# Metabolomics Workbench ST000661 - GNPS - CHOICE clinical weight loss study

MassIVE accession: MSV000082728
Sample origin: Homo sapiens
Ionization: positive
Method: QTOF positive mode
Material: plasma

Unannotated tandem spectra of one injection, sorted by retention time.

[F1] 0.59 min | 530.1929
530.189 100
341.113 51
512.194 11
295.114 7
254.076 7
409.140 5
410.152 4
295.104 4
512.167 4
255.077 3

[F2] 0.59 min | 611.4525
611.452 100
376.260 53
219.174 35
609.536 3
302.188 2
375.074 2
203.147 2
355.070 1

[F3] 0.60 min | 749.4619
749.464 100
374.213 76
376.260 11
363.211 7
689.174 3
689.211 3
373.045 2
219.175 2

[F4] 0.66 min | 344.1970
59.065 100
344.194 76
286.147 64
201.059 37
327.079 28
85.033 15
327.202 13
285.210 8
143.048 7
135.040 7

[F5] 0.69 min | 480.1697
195.035 100
116.969 19
286.146 14
480.170 8
201.061 6
134.979 3
461.978 3
445.372 3
152.988 3

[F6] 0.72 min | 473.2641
473.262 100
195.038 40
279.095 36
59.064 13
412.954 11
116.967 6
390.970 4
59.071 4
413.994 2

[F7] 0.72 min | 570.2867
195.036 100
570.290 82
116.969 15
134.979 2
376.261 2
152.991 2

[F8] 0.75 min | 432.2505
387.192 100
331.131 69
432.248 48
390.974 35
238.087 30
391.165 26
237.081 20
195.035 17
175.017 14
196.036 14

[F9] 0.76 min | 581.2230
195.036 100
581.225 66
116.969 13
537.247 3
563.229 3

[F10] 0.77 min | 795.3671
409.178 100
795.366 88
735.150 8
427.144 6
735.234 3

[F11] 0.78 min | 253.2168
195.036 100
116.969 71
59.065 45
134.980 4
253.217 4
58.890 3
88.938 3
152.990 3
141.091 2
191.179 2

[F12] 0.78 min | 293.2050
256.963 100
148.889 95
232.984 81
214.954 41
149.022 41
146.867 20
116.968 18
99.095 17
146.875 16
129.056 13
